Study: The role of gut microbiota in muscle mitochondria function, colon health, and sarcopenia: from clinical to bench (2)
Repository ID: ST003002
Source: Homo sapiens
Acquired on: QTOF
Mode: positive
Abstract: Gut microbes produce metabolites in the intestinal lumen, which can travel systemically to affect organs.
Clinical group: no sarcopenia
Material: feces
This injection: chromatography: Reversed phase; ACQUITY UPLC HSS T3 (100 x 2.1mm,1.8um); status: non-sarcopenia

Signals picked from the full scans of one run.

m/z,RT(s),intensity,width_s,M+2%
342.3,378,8.0e2,3,-
362.3,378,4.5e2,3,-
597.2,378,8.1e2,3,-
260.3,379,5.8e2,6,-
424.3,379,5.4e2,2,-
241.1,380,4.7e2,7,-
465.3,380,2.8e2,2,-
230.2,381,1.1e3,5,-
595.3,381,2.9e2,4,-
389.3,381,6.2e2,3,-
256.3,382,3.7e2,2,-
300.2,383,6.3e2,3,-
293.2,383,4.9e2,3,-
298.1,383,1.0e3,3,-
81.0,383,3.0e2,8,-
293.2,385,5.1e2,2,-
295.2,385,1.0e3,8,-
81.1,386,2.8e2,2,-
406.4,386,1.1e3,3,-
590.3,386,7.5e2,8,-
241.2,386,4.9e2,7,-
159.0,386,3.9e2,16,-
181.1,387,4.1e2,3,-
130.1,387,3.0e2,6,-
342.2,387,3.0e2,6,-
108.0,387,4.2e2,31,-
529.9,387,3.7e2,54,-
290.3,388,4.2e2,3,-
367.2,388,3.6e2,10,-
351.2,389,6.7e2,16,-
575.3,389,6.6e2,3,-
241.2,389,5.0e2,3,-
283.2,389,3.6e2,32,-
294.1,389,6.4e2,5,-
442.2,389,5.9e2,3,-
303.2,389,4.1e2,8,-
81.0,389,3.9e2,6,-
592.3,390,4.1e2,15,-
353.2,391,6.3e2,17,-
416.2,391,6.1e2,4,-
95.1,391,4.6e2,12,-
241.2,392,5.1e2,2,-
175.1,392,3.5e2,2,-
130.2,393,3.0e2,8,-
350.1,393,1.4e3,3,-
352.1,393,4.8e2,3,-
447.2,393,2.6e2,6,-
456.3,394,4.5e2,4,-
275.3,394,6.9e2,4,-
531.2,394,4.2e2,2,-
358.3,395,7.2e2,3,-
241.1,395,4.8e2,3,-
240.2,395,5.5e2,3,-
209.2,395,3.2e2,18,-
325.2,397,8.7e2,4,-
472.2,397,5.9e2,3,-
130.2,397,3.2e2,5,-
466.2,397,2.9e2,2,-
324.1,397,4.3e2,4,-
408.1,398,6.2e2,2,-
211.2,398,6.2e2,9,-
175.1,398,5.4e2,5,-
446.2,398,7.9e2,8,-
193.2,398,7.8e2,9,-
422.1,398,4.8e2,3,-
95.1,399,7.3e2,9,-
109.1,399,5.5e2,8,-
81.1,399,5.4e2,10,-
279.1,399,3.9e2,4,-
295.2,400,1.1e3,9,-
360.2,400,3.1e2,5,-
272.3,400,5.6e2,2,-
254.2,400,4.4e2,2,-
573.2,401,5.8e2,6,-
613.2,401,4.7e2,2,-
159.0,401,3.7e2,6,-
158.0,401,3.1e2,7,-
456.4,401,8.7e2,3,-
158.2,401,6.5e2,3,-
275.3,401,6.0e2,6,-
403.3,401,4.0e2,2,-
593.3,401,2.7e2,3,-
328.2,402,9.1e2,30,-
293.2,402,8.6e2,17,-
300.2,403,1.1e3,3,-
267.2,403,3.7e2,25,-
321.2,404,6.1e2,3,-
130.2,404,3.7e2,10,-
369.2,404,3.2e2,8,-
275.3,404,5.4e2,9,-
241.2,404,4.6e2,5,-
95.1,404,3.6e2,10,-
159.0,405,3.9e2,9,-
613.2,405,8.2e2,2,-
256.3,405,3.4e2,4,-
573.2,406,1.1e3,3,-
380.3,406,8.4e2,3,-
241.1,406,4.1e2,5,-
81.0,407,3.6e2,4,-
237.2,407,3.2e2,5,-
349.3,408,4.6e2,6,-
253.2,408,4.0e2,5,-
325.2,408,3.1e2,9,-
410.3,408,1.4e3,4,-
316.3,408,1.1e3,3,-
344.3,408,4.2e2,2,-
416.2,409,5.0e2,2,-
241.2,409,4.0e2,4,-
255.2,409,3.2e2,8,-
309.2,409,5.6e2,38,-
364.3,409,3.5e2,5,-
491.3,410,3.3e2,2,-
319.2,410,1.6e3,3,-
382.3,411,1.3e3,3,-
291.2,411,3.5e2,14,-
221.2,411,2.6e2,4,-
333.2,411,9.4e2,33,-
97.1,411,3.7e2,2,-
291.2,412,1.0e3,3,-
699.3,412,1.2e3,5,-
694.1,413,2.1e2,4,-
371.3,413,3.3e2,2,-
924.5,414,1.3e3,3,-
897.5,414,9.5e2,3,-
431.3,414,8.5e2,4,-
447.2,414,6.0e2,2,-
391.3,414,5.9e2,3,-
319.2,415,1.3e3,4,-
277.2,416,4.1e2,11,-
446.2,416,3.8e2,8,-
275.2,416,3.0e2,5,-
267.2,416,3.0e2,3,-
95.1,417,3.1e2,3,-
81.0,417,2.9e2,3,-
531.3,417,3.9e2,2,-
323.2,417,3.7e2,27,-
365.2,417,3.0e2,4,-
283.2,418,3.7e2,5,-
241.1,418,3.4e2,9,-
311.2,418,6.0e2,67,-
298.3,418,5.8e2,3,-
130.2,418,3.5e2,9,-
295.2,419,1.0e3,37,-
351.2,419,9.4e2,38,-
250.2,419,2.7e2,4,-
349.2,419,4.0e2,31,-
557.2,420,7.1e2,3,-
529.9,420,4.9e2,42,-
255.2,420,4.5e2,28,-
159.0,420,3.9e2,9,-
287.1,420,1.3e3,3,-
416.2,420,1.0e3,5,-
417.2,420,5.8e2,5,-
473.3,420,4.8e2,2,-
81.0,420,2.8e2,5,-
100.0,420,2.8e2,3,-
307.2,421,4.4e2,16,-
573.2,422,1.5e3,6,-
333.2,422,8.2e2,38,-
364.3,422,4.3e2,25,-
370.3,422,5.0e2,15,-
373.3,422,4.6e2,5,-
95.1,423,3.5e2,7,-
221.2,423,2.4e2,3,-
619.3,424,3.5e2,2,-
357.3,425,8.9e2,3,-
470.4,425,8.0e2,3,-
519.3,425,3.6e2,5,-
615.3,425,1.1e3,5,-
346.3,425,8.1e2,38,-
298.3,425,5.2e2,3,-
491.3,425,3.8e2,4,-
517.3,425,3.1e2,4,-
617.3,426,1.0e3,5,-
280.3,426,3.4e2,2,-
303.2,426,3.0e2,4,-
189.1,426,1.2e3,3,-
293.2,426,1.1e3,38,-
253.2,427,6.9e2,27,-
275.2,428,3.2e2,16,-
531.2,429,1.1e3,3,-
553.2,429,7.5e2,3,-
412.3,429,1.3e3,4,-
447.2,429,1.2e3,4,-
529.2,429,8.4e2,3,-
446.2,430,9.2e2,3,-
286.2,430,3.3e2,19,-
160.1,430,3.6e2,3,-
81.1,431,3.7e2,10,-
413.3,433,1.2e3,3,-
391.3,433,1.0e3,4,-
318.3,434,9.7e2,3,-
392.3,434,5.4e2,5,-
160.1,435,5.7e2,4,-
159.0,435,3.6e2,26,-
81.0,435,3.0e2,8,-
237.2,436,2.5e2,7,-
300.3,437,1.4e3,3,-
335.2,437,8.8e2,12,-
258.3,437,8.4e2,4,-
263.0,437,5.6e2,32,-
108.0,437,3.7e2,31,-
130.2,437,3.5e2,14,-
306.2,438,4.3e2,3,-
475.3,438,7.2e2,3,-
305.2,438,5.9e2,5,-
307.2,438,3.3e2,6,-
89.1,438,2.9e2,3,-
339.0,439,5.8e2,22,-
445.2,439,5.0e2,4,-
81.1,439,3.3e2,6,-
277.2,439,2.5e2,3,-
390.4,439,1.0e3,4,-
437.2,441,1.5e3,3,-
513.3,441,9.2e2,3,-
432.2,441,9.1e2,3,-
453.2,441,5.9e2,4,-
119.1,441,8.1e2,3,-
321.2,442,5.4e2,4,-
414.3,442,4.1e2,8,-
444.2,442,3.8e2,2,-
241.0,442,3.4e2,5,-
369.2,442,3.0e2,11,-
361.2,442,5.7e2,2,-
297.2,442,4.3e2,7,-
337.2,442,3.8e2,4,-
408.1,443,6.6e2,4,-
291.2,444,7.9e2,30,-
394.3,444,4.6e2,3,-
466.2,445,1.3e3,3,-
410.1,445,4.6e2,2,-
413.2,445,4.3e2,2,-
130.2,445,3.4e2,16,-
223.2,445,2.9e2,4,-
597.2,445,6.0e2,3,-
95.1,445,3.2e2,9,-
286.2,446,3.3e2,6,-
329.0,446,2.8e2,3,-
585.3,446,4.3e2,2,-
503.2,446,4.2e2,2,-
517.3,446,3.9e2,9,-
327.0,446,3.4e2,4,-
364.3,447,3.4e2,9,-
589.2,448,6.7e2,3,-
591.3,448,3.1e2,6,-
448.2,449,4.3e2,2,-
581.2,450,1.3e3,4,-
269.2,450,1.2e3,13,-
582.2,450,8.9e2,3,-
583.3,450,7.2e2,4,-
545.2,451,4.2e2,3,-
297.2,451,3.5e2,3,-
567.2,451,3.5e2,2,-
251.2,451,5.7e2,27,-
396.3,451,3.5e2,4,-
337.2,451,3.2e2,2,-
159.0,451,3.2e2,6,-
519.3,452,6.0e2,11,-
421.3,454,1.0e3,4,-
789.5,454,6.6e2,2,-
434.3,454,3.0e2,2,-
474.2,455,7.8e2,3,-
407.3,455,5.1e2,3,-
371.3,455,4.5e2,3,-
515.2,457,1.2e3,2,-
351.2,457,4.1e2,6,-
108.0,457,3.4e2,10,-
321.2,457,2.4e2,2,-
690.6,458,5.7e2,3,-
408.3,459,8.5e2,3,-
892.4,459,5.4e2,3,-
322.3,459,5.4e2,4,-
581.2,459,1.0e3,3,-
429.2,459,9.9e2,3,-
497.2,459,9.2e2,3,-
547.2,459,7.1e2,4,-
819.5,459,6.1e2,2,-
569.2,459,5.9e2,4,-
309.3,459,5.7e2,2,-
502.2,459,5.2e2,4,-
309.2,459,4.0e2,5,-
360.1,460,1.4e3,3,-
313.1,460,5.0e2,3,-
335.2,461,3.5e2,2,-
319.2,462,2.9e2,4,-
714.5,463,1.0e3,4,-
716.5,463,7.7e2,4,-
851.4,463,8.7e2,2,-
846.4,463,7.9e2,2,-
446.3,463,5.5e2,3,-
473.3,463,5.4e2,4,-
531.2,463,4.2e2,4,-
573.2,463,3.2e2,2,-
91.1,464,1.2e3,4,-
460.3,464,1.2e3,4,-
107.1,464,6.5e2,4,-
397.2,464,5.9e2,3,-
357.3,464,1.3e3,9,-
751.4,464,5.3e2,2,-
511.2,465,5.0e2,8,-
322.3,465,2.9e2,2,-
337.2,465,1.4e3,4,-
372.3,465,3.1e2,4,-
386.3,466,2.9e2,3,-
490.4,466,3.8e2,3,-
282.3,467,3.4e2,6,-
406.3,467,6.0e2,3,-
517.2,467,3.1e2,8,-
479.3,467,2.7e2,5,-
269.2,468,1.0e3,21,-
291.2,468,6.9e2,23,-
311.2,468,4.7e2,40,-
519.3,468,6.1e2,8,-
81.0,468,2.5e2,2,-
573.2,469,1.3e3,3,-
595.2,469,1.0e3,3,-
295.2,469,7.3e2,28,-
557.2,469,6.5e2,3,-
581.2,469,3.3e2,2,-
583.3,469,4.6e2,3,-
282.3,469,3.4e2,10,-
572.3,470,3.5e2,2,-
376.3,470,3.1e2,3,-
322.3,471,4.7e2,3,-
332.3,471,3.6e2,22,-
346.3,471,2.9e2,7,-
529.9,472,4.9e2,31,-
304.3,473,1.6e3,4,-
251.2,473,6.9e2,33,-
338.3,473,4.1e2,5,-
89.1,473,3.0e2,8,-
595.2,473,1.3e3,3,-
531.2,473,1.2e3,3,-
163.1,473,5.5e2,40,-
159.0,473,3.5e2,9,-
281.2,474,1.2e3,13,-
306.1,474,5.0e2,2,-
517.4,475,5.6e2,2,-
579.2,475,1.4e3,3,-
209.2,476,1.4e3,4,-
324.3,476,4.0e2,2,-
513.2,477,7.2e2,3,-
453.2,477,6.5e2,2,-
108.0,477,4.8e2,19,-
229.1,477,3.0e2,5,-
448.2,478,1.5e3,4,-
553.2,478,1.1e3,4,-
119.1,478,7.9e2,4,-
263.0,478,6.0e2,18,-
276.1,478,9.3e2,3,-
159.0,478,3.0e2,4,-
313.1,479,3.8e2,4,-
244.2,479,2.9e2,2,-
107.1,479,2.4e2,3,-
360.1,479,1.0e3,5,-
449.2,479,4.1e2,4,-
462.3,480,5.2e2,4,-
81.0,480,3.2e2,8,-
282.3,480,2.8e2,4,-
351.2,480,6.8e2,21,-
309.2,480,4.9e2,26,-
517.3,480,3.9e2,14,-
452.3,480,3.1e2,2,-
281.2,481,1.2e3,8,-
442.4,481,3.2e2,4,-
468.3,482,5.2e2,2,-
81.1,482,3.5e2,9,-
228.2,482,2.5e2,5,-
159.0,482,3.5e2,5,-
386.3,483,1.4e3,5,-
105.0,483,7.5e2,27,-
321.2,483,7.5e2,18,-
83.0,483,3.3e2,3,-
181.0,483,1.4e3,28,-
398.3,483,8.2e2,9,-
335.2,484,5.8e2,22,-
339.0,484,4.9e2,19,-
228.1,484,5.0e2,30,-
124.0,485,8.2e2,31,-
457.3,485,6.5e2,4,-
94.0,485,3.8e2,22,-
432.2,485,7.7e2,3,-
453.2,485,4.2e2,2,-
229.1,485,4.1e2,2,-
119.1,486,5.9e2,3,-
281.2,486,9.9e2,11,-
517.3,486,4.6e2,4,-
475.3,486,4.5e2,4,-
435.3,486,4.5e2,2,-
314.3,487,7.4e2,26,-
501.3,487,4.0e2,3,-
459.3,487,3.9e2,2,-
511.3,487,1.3e3,4,-
785.6,487,1.1e3,3,-
409.3,487,4.0e2,2,-
521.3,487,2.6e2,2,-
316.3,488,5.4e2,3,-
466.4,488,3.5e2,2,-
579.2,488,7.5e2,5,-
557.2,488,6.5e2,4,-
